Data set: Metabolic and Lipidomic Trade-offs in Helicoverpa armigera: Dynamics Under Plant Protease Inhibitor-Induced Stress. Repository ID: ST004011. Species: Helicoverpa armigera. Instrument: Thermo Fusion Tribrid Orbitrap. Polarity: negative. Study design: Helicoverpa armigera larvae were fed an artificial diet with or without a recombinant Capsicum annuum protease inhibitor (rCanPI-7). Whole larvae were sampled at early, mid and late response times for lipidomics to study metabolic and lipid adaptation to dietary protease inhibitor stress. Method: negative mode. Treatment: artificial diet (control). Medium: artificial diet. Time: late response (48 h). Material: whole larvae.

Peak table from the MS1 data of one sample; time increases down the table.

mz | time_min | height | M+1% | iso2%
1100.527 | 11.37 | 1.9e4 | 47 | -
766.503 | 11.37 | 1.8e4 | 51 | -
954.524 | 11.37 | 1.7e4 | 63 | -
874.581 | 11.37 | 1.5e4 | 49 | -
674.516 | 11.37 | 1.4e4 | - | -
866.577 | 11.37 | 1.1e4 | - | -
642.533 | 11.37 | 1.1e4 | - | -
581.517 | 11.40 | 7.1e4 | - | -
858.548 | 11.40 | 4.4e4 | 53 | -
690.509 | 11.40 | 2.8e4 | - | -
675.546 | 11.40 | 2.5e4 | 44 | -
889.584 | 11.40 | 2.4e4 | 52 | -
931.553 | 11.40 | 2.4e4 | 52 | -
764.546 | 11.40 | 2.0e4 | - | -
1006.523 | 11.40 | 1.9e4 | 54 | -
651.559 | 11.40 | 1.6e4 | - | -
822.528 | 11.40 | 1.4e4 | - | -
716.559 | 11.43 | 4.5e4 | - | -
705.557 | 11.43 | 3.2e4 | 43 | -
920.490 | 11.43 | 2.2e4 | - | -
922.580 | 11.43 | 1.9e4 | 56 | -
631.545 | 11.43 | 1.5e4 | 41 | -
927.568 | 11.43 | 1.3e4 | 60 | -
856.535 | 11.43 | 1.2e4 | - | -
787.569 | 11.43 | 1.2e4 | - | -
554.516 | 11.43 | 1.2e4 | - | -
859.581 | 11.46 | 8.8e4 | 40 | -
774.483 | 11.46 | 2.7e4 | 45 | -
659.439 | 11.46 | 2.2e4 | 49 | -
794.603 | 11.46 | 2.1e4 | - | -
590.494 | 11.46 | 1.7e4 | 39 | -
781.565 | 11.46 | 1.2e4 | - | -
851.546 | 11.46 | 1.2e4 | - | -
395.390 | 11.46 | 1.0e4 | - | -
877.586 | 11.46 | 9.5e3 | - | -
716.564 | 11.49 | 4.7e4 | - | -
860.504 | 11.49 | 2.8e4 | 44 | -
716.478 | 11.49 | 2.0e4 | - | -
676.523 | 11.49 | 1.8e4 | - | -
660.536 | 11.49 | 1.3e4 | - | -
1183.722 | 11.52 | 8.8e4 | 75 | -
599.501 | 11.52 | 7.5e4 | 37 | -
578.517 | 11.52 | 5.9e4 | 38 | 8
411.385 | 11.52 | 3.8e4 | 35 | -
871.581 | 11.52 | 3.4e4 | 55 | -
692.510 | 11.52 | 3.3e4 | 34 | -
696.489 | 11.52 | 3.2e4 | 45 | -
819.534 | 11.52 | 2.6e4 | - | -
730.560 | 11.52 | 2.5e4 | - | -
536.506 | 11.52 | 2.1e4 | 45 | -
840.583 | 11.52 | 2.0e4 | - | -
823.520 | 11.52 | 2.0e4 | - | -
650.501 | 11.52 | 1.9e4 | 41 | -
762.567 | 11.52 | 1.7e4 | - | -
724.492 | 11.52 | 1.5e4 | - | -
644.549 | 11.52 | 1.5e4 | 54 | -
621.522 | 11.52 | 1.2e4 | - | -
664.419 | 11.52 | 1.1e4 | - | -
566.517 | 11.52 | 1.1e4 | - | -
776.591 | 11.55 | 8.7e4 | 16 | -
790.606 | 11.55 | 2.8e4 | - | -
582.540 | 11.55 | 2.1e4 | - | -
641.512 | 11.55 | 2.0e4 | 36 | -
602.494 | 11.55 | 1.8e4 | - | -
699.547 | 11.55 | 1.7e4 | 44 | -
608.537 | 11.55 | 1.2e4 | - | -
743.579 | 11.58 | 5.0e4 | - | -
763.553 | 11.58 | 4.4e4 | 46 | -
717.558 | 11.58 | 3.2e4 | 50 | -
736.570 | 11.58 | 1.6e4 | - | -
742.590 | 11.61 | 6.2e4 | 36 | -
744.524 | 11.61 | 5.3e4 | - | -
742.605 | 11.61 | 4.1e4 | 44 | -
714.562 | 11.61 | 9.6e3 | - | -
729.557 | 11.64 | 8.5e4 | - | -
559.474 | 11.64 | 8.1e4 | 38 | -
826.505 | 11.64 | 3.1e4 | - | -
605.480 | 11.64 | 1.7e4 | 33 | -
748.591 | 11.64 | 1.7e4 | - | -
726.582 | 11.64 | 1.2e4 | - | -
894.490 | 11.64 | 1.0e4 | - | -
800.501 | 11.67 | 8.5e4 | 40 | -
743.510 | 11.67 | 7.5e4 | - | -
836.543 | 11.67 | 6.9e4 | - | -
742.493 | 11.67 | 5.9e4 | 51 | -
862.519 | 11.67 | 2.7e4 | 66 | -
868.488 | 11.67 | 2.1e4 | 51 | -
801.575 | 11.67 | 2.0e4 | - | -
742.471 | 11.67 | 1.9e4 | - | -
780.518 | 11.67 | 1.5e4 | - | -
977.546 | 11.67 | 1.1e4 | - | -
803.504 | 11.67 | 1.0e4 | - | -
904.529 | 11.67 | 9.3e3 | - | -
946.502 | 11.70 | 9.2e4 | 45 | 13
574.498 | 11.70 | 7.7e4 | - | -
812.580 | 11.70 | 7.4e4 | 39 | -
909.557 | 11.70 | 6.6e4 | 35 | -
667.462 | 11.70 | 6.3e4 | 39 | -
842.593 | 11.70 | 5.5e4 | 48 | -
607.532 | 11.70 | 5.1e4 | - | -
861.594 | 11.70 | 3.6e4 | 58 | -
827.591 | 11.70 | 3.1e4 | - | -
576.495 | 11.70 | 2.8e4 | - | -
872.500 | 11.70 | 2.7e4 | - | -
533.459 | 11.70 | 2.0e4 | 45 | -
765.550 | 11.70 | 1.9e4 | - | -
1014.492 | 11.70 | 1.8e4 | - | -
952.551 | 11.70 | 1.5e4 | - | -
865.579 | 11.70 | 1.3e4 | - | -
882.591 | 11.70 | 1.1e4 | - | -
939.568 | 11.70 | 1.0e4 | - | -
471.385 | 11.70 | 9.9e3 | - | -
614.537 | 11.73 | 8.6e4 | 42 | -
763.598 | 11.73 | 7.7e4 | 52 | 12
689.562 | 11.73 | 7.6e4 | 59 | -
714.546 | 11.73 | 4.5e4 | 59 | -
798.529 | 11.73 | 2.1e4 | - | -
891.597 | 11.73 | 1.2e4 | - | -
888.536 | 11.73 | 1.0e4 | - | -
862.536 | 11.76 | 3.2e4 | 62 | -
1159.721 | 11.76 | 2.6e4 | 57 | -
616.509 | 11.76 | 2.0e4 | - | -
1009.541 | 11.76 | 1.8e4 | - | -
805.535 | 11.79 | 4.7e4 | 32 | -
804.523 | 11.79 | 4.7e4 | - | -
201.144 | 11.79 | 3.0e4 | - | -
804.499 | 11.79 | 2.1e4 | - | -
786.611 | 11.79 | 1.7e4 | - | -
605.517 | 11.79 | 1.4e4 | - | -
846.548 | 11.82 | 2.8e4 | - | -
769.521 | 11.82 | 2.5e4 | - | -
592.532 | 11.82 | 1.6e4 | - | -
1189.749 | 11.82 | 1.3e4 | - | -
738.547 | 11.85 | 6.1e4 | 37 | -
775.640 | 11.85 | 4.4e4 | 48 | -
580.532 | 11.85 | 3.8e4 | - | -
804.636 | 11.85 | 2.7e4 | - | -
742.572 | 11.85 | 2.0e4 | - | -
798.613 | 11.85 | 2.0e4 | 70 | -
694.526 | 11.85 | 1.8e4 | - | -
204.359 | 11.85 | 1.5e4 | - | -
701.515 | 11.85 | 1.4e4 | - | -
811.400 | 11.85 | 1.2e4 | - | -
885.596 | 11.88 | 9.3e4 | 52 | 15
911.573 | 11.88 | 8.9e4 | 50 | -
701.561 | 11.88 | 6.3e4 | 34 | -
779.609 | 11.88 | 3.8e4 | - | -
816.623 | 11.88 | 2.5e4 | - | -
201.394 | 11.88 | 2.0e4 | - | -
598.498 | 11.88 | 1.9e4 | - | -
201.147 | 11.88 | 1.9e4 | - | -
670.565 | 11.88 | 1.6e4 | - | -
833.554 | 11.88 | 1.6e4 | 56 | -
796.586 | 11.88 | 1.5e4 | - | -
953.584 | 11.88 | 1.4e4 | - | -
860.603 | 11.88 | 1.4e4 | - | -
980.564 | 11.88 | 1.3e4 | - | -
201.397 | 11.88 | 1.3e4 | - | -
838.595 | 11.88 | 1.1e4 | - | -
765.570 | 11.91 | 9.3e4 | 49 | 28
806.607 | 11.91 | 7.4e4 | - | -
713.561 | 11.91 | 3.7e4 | 40 | -
824.546 | 11.91 | 1.9e4 | 41 | -
775.666 | 11.91 | 1.4e4 | - | -
768.519 | 11.91 | 1.4e4 | - | -
830.502 | 11.91 | 1.3e4 | - | -
439.417 | 11.91 | 1.2e4 | - | -
633.559 | 11.94 | 6.4e4 | 33 | -
562.521 | 11.94 | 1.2e4 | - | -
775.561 | 11.97 | 4.6e4 | - | -
770.534 | 11.97 | 2.5e4 | 34 | -
200.599 | 11.97 | 1.2e4 | - | -
301.166 | 12.00 | 8.7e4 | 17 | 7
830.656 | 12.00 | 3.9e4 | 24 | -
347.172 | 12.00 | 2.2e4 | - | -
207.651 | 12.00 | 1.8e4 | - | -
207.898 | 12.00 | 1.7e4 | - | -
823.531 | 12.00 | 1.6e4 | - | -
837.751 | 12.00 | 1.5e4 | - | -
828.628 | 12.00 | 1.4e4 | - | -
730.410 | 12.00 | 1.3e4 | - | -
715.531 | 12.00 | 1.0e4 | - | -
902.592 | 12.00 | 9.8e3 | - | -
831.640 | 12.02 | 3.7e4 | - | -
207.775 | 12.02 | 1.3e4 | - | -
862.518 | 12.05 | 8.2e4 | 43 | -
831.547 | 12.05 | 6.2e4 | 38 | -
798.555 | 12.05 | 5.5e4 | - | -
561.490 | 12.05 | 4.4e4 | 38 | -
207.648 | 12.05 | 3.8e4 | 14 | -
924.596 | 12.05 | 3.5e4 | - | -
847.582 | 12.05 | 3.0e4 | - | -
718.542 | 12.05 | 1.6e4 | - | -
777.564 | 12.05 | 1.5e4 | - | -
607.496 | 12.05 | 1.3e4 | - | -
423.421 | 12.08 | 8.5e4 | 27 | -
744.516 | 12.08 | 4.4e4 | - | -
800.628 | 12.08 | 4.1e4 | 45 | -
467.411 | 12.08 | 3.8e4 | 30 | -
830.523 | 12.08 | 2.7e4 | 75 | -
